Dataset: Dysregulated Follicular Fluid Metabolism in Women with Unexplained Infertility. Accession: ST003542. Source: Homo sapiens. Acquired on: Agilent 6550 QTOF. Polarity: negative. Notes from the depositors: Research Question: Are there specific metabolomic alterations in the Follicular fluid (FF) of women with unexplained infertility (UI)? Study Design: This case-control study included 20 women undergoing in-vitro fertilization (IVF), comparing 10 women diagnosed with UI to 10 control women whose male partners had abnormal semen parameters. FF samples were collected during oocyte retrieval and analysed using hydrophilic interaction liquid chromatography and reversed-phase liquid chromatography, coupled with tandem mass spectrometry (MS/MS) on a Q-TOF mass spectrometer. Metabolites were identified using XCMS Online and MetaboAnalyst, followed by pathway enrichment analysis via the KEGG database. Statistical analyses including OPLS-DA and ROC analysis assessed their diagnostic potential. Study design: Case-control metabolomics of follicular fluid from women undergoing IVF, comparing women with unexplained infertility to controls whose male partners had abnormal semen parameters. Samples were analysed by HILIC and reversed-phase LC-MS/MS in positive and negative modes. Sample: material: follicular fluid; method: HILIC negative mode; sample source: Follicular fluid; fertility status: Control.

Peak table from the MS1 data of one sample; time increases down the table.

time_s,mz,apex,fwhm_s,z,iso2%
609,259.9145,6.9e2,135,-,-
609,636.0488,6.4e2,230,-,-
609,306.0581,6.1e2,11,-,-
609,332.0648,5.4e2,39,-,-
610,402.1346,9.2e2,14,-,-
610,617.0539,8.5e2,114,-,-
610,137.8877,6.5e2,98,-,-
610,305.0599,6.5e2,18,-,-
610,151.0214,6.0e2,113,-,-
610,453.0676,5.9e2,58,-,-
610,428.0624,5.6e2,96,-,-
610,422.0652,5.4e2,42,-,-
610,334.1350,5.3e2,34,-,-
610,231.0219,5.0e2,93,-,-
610,312.9018,4.7e2,41,-,-
610,840.1354,4.6e2,35,-,-
610,400.9948,4.6e2,39,-,-
610,175.9497,4.4e2,17,-,-
610,188.0260,4.3e2,32,-,-
610,196.0308,3.4e2,22,-,-
611,177.9007,1.5e3,57,-,-
611,442.5635,8.4e2,164,-,-
611,198.8693,8.1e2,284,-,-
611,573.2536,7.8e2,33,-,-
611,503.0651,6.9e2,47,-,-
611,818.1318,5.2e2,26,-,-
611,415.1035,4.6e2,17,-,-
611,474.0716,3.8e2,17,-,-
615,389.1078,1.3e3,249,-,-
615,472.0553,7.8e2,55,-,-
615,424.0842,5.9e2,85,-,-
615,174.0521,5.4e2,50,-,-
616,429.0703,1.1e3,111,-,-
616,296.0227,5.3e2,18,-,-
616,364.0738,4.3e2,21,-,-
616,525.5536,4.0e2,16,-,-
617,215.0220,8.4e2,23,-,-
617,164.9230,6.5e2,66,-,-
617,260.8107,6.5e2,43,-,-
617,365.2377,6.4e2,59,-,-
617,404.1318,4.3e2,25,-,-
617,283.2572,4.2e2,41,-,-
617,242.1700,3.4e2,14,-,-
618,430.1308,9.0e2,148,-,-
618,493.0590,7.1e2,49,-,-
618,433.1640,6.9e2,55,-,-
618,442.1324,5.5e2,18,-,-
618,518.5524,5.5e2,12,-,-
618,572.0638,5.3e2,121,-,-
618,457.1797,5.2e2,67,-,-
618,634.1068,4.5e2,22,-,-
618,343.1020,4.1e2,63,-,-
620,443.0880,1.1e3,34,-,-
620,526.0568,7.0e2,79,-,-
620,458.0607,6.7e2,21,-,-
620,386.0676,5.6e2,22,-,-
620,270.9341,5.0e2,53,-,-
620,664.0817,5.0e2,12,-,-
620,353.1924,4.9e2,55,-,-
620,306.0525,4.9e2,20,-,-
620,178.0153,4.5e2,18,-,-
620,529.2399,4.1e2,22,-,-
620,367.0555,3.6e2,9,-,-
623,452.0698,5.5e2,24,-,-
623,614.1339,5.4e2,69,-,-
623,268.0793,5.2e2,20,-,-
623,237.0538,4.5e2,12,-,-
623,369.0936,4.1e2,20,-,-
623,375.8887,3.8e2,18,-,-
627,361.0928,7.1e2,22,-,-
627,494.5601,7.0e2,165,-,-
627,287.0629,7.0e2,33,-,-
627,432.1279,5.6e2,32,-,-
627,335.1180,5.1e2,65,-,-
627,457.0621,5.0e2,31,-,-
627,289.0591,5.0e2,20,-,-
627,232.8463,4.7e2,30,-,-
627,263.1003,4.7e2,40,-,-
627,121.0252,4.5e2,36,-,-
627,147.0049,4.4e2,21,-,-
629,265.0886,7.5e2,45,-,-
629,132.9921,6.8e2,20,-,-
629,618.0651,6.2e2,77,-,-
629,502.1951,5.7e2,18,-,-
629,504.0684,4.6e2,45,-,-
629,349.0825,4.6e2,14,-,-
629,463.5636,4.1e2,22,-,-
629,429.5723,3.3e2,21,-,-
629,599.0881,3.3e2,18,-,-
630,260.9122,5.7e2,62,-,-
630,295.0251,5.6e2,27,-,-
630,544.2085,3.8e2,24,-,-
630,207.0336,3.8e2,23,-,-
632,331.1008,1.3e3,133,-,-
632,515.5545,1.2e3,162,-,-
632,193.0463,1.0e3,45,-,-
632,267.0639,4.2e2,23,-,-
632,471.7174,3.5e2,12,-,-
634,473.0630,1.2e3,136,2,-
634,171.0144,8.8e2,25,-,-
634,190.9940,5.9e2,55,-,-
634,471.0669,5.8e2,29,-,-
634,488.1565,5.7e2,64,-,-
634,473.1704,5.5e2,32,-,-
634,378.0788,5.0e2,24,-,-
634,479.0609,4.6e2,45,-,-
634,453.0622,4.6e2,21,-,-
634,147.0249,4.5e2,70,-,-
634,449.0781,3.9e2,21,-,-
634,445.1661,3.3e2,26,-,-
638,171.0102,8.1e2,21,-,-
638,457.0573,7.5e2,21,-,-
638,277.0452,5.3e2,15,-,-
638,231.0798,3.9e2,25,-,-
638,401.1191,3.8e2,14,-,-
641,524.0566,1.3e3,142,-,-
641,282.0341,1.3e3,207,-,-
641,362.1293,1.1e3,63,-,-
641,451.5682,1.0e3,261,-,-
641,225.0382,8.3e2,248,-,-
641,146.8621,6.7e2,141,-,-
641,218.0588,5.8e2,26,-,-
641,421.0889,5.5e2,40,-,-
641,444.0642,5.4e2,24,-,-
641,270.0327,5.0e2,55,-,-
641,433.0576,4.7e2,36,-,-
641,110.0209,4.0e2,6,-,-
642,419.0710,8.8e2,83,-,-
642,507.5532,6.1e2,72,-,-
642,163.0183,5.9e2,16,-,-
642,291.0290,5.6e2,10,-,-
642,459.0700,5.3e2,48,-,-
642,309.1059,3.9e2,36,-,-
642,352.1108,3.9e2,12,-,-
643,162.9999,1.1e3,168,-,-
643,525.5584,5.7e2,13,-,-
643,126.0244,5.3e2,29,-,-
643,118.8959,4.6e2,73,-,-
643,146.0407,4.3e2,11,-,-
644,275.0469,1.1e3,20,-,-
644,437.0654,9.0e2,78,-,-
644,708.5801,8.0e2,119,-,-
644,245.0878,5.2e2,22,-,-
644,973.1087,4.0e2,40,-,-
644,326.1802,3.9e2,18,-,-
644,818.1286,3.8e2,43,-,-
645,445.0597,1.0e3,300,-,-
645,238.0443,8.4e2,66,-,-
645,431.1190,7.0e2,11,-,-
645,321.0671,6.8e2,61,-,-
645,351.0862,6.7e2,36,-,-
645,386.0648,5.6e2,12,-,-
645,493.0532,5.0e2,26,-,-
645,219.0418,4.2e2,26,-,-
645,651.0706,3.8e2,54,-,-
649,711.0924,4.6e2,68,-,-
649,840.1346,3.9e2,67,-,-
651,273.0273,7.7e2,40,-,-
651,232.9193,7.2e2,139,-,-
651,277.0428,6.1e2,23,-,-
651,502.1998,5.5e2,128,-,-
651,203.8264,5.2e2,90,-,-
651,272.9301,4.3e2,24,-,-
651,258.0526,4.3e2,24,-,-
651,405.0993,4.1e2,28,-,-
651,493.5617,3.8e2,21,-,-
652,333.0966,6.7e2,29,-,-
652,472.0552,6.7e2,68,-,-
652,276.9249,5.6e2,92,-,-
652,255.0098,5.5e2,35,-,-
652,256.0501,4.8e2,14,-,-
652,473.1643,4.7e2,11,-,-
652,268.0785,4.3e2,51,-,-
652,182.8752,4.1e2,11,-,-
653,547.0660,9.5e2,314,-,-
653,402.1299,8.5e2,111,-,-
653,165.0357,5.9e2,17,-,-
653,401.0674,5.6e2,51,-,-
653,501.0582,5.4e2,71,-,-
653,324.0287,3.1e2,12,-,-
655,459.1595,1.3e3,148,1,-
655,414.1042,8.2e2,15,-,-
655,442.0950,6.2e2,26,-,-
655,360.0984,5.0e2,36,-,-
655,203.0493,4.6e2,15,-,-
655,156.8600,3.6e2,22,-,-
656,195.0445,1.6e3,98,-,-
656,185.8718,5.1e2,10,-,-
656,237.0549,4.8e2,22,-,-
656,449.0782,4.6e2,11,-,-
656,245.0377,4.2e2,16,-,-
656,415.1023,4.1e2,22,-,-
660,334.1376,5.0e2,32,-,-
660,519.0611,4.9e2,37,-,-
660,292.0966,4.1e2,36,-,-
660,485.1726,3.5e2,11,-,-
662,210.9256,1.5e3,239,-,-
662,317.0204,9.1e2,34,-,-
662,465.5631,8.0e2,158,-,-
662,431.1151,6.7e2,35,-,-
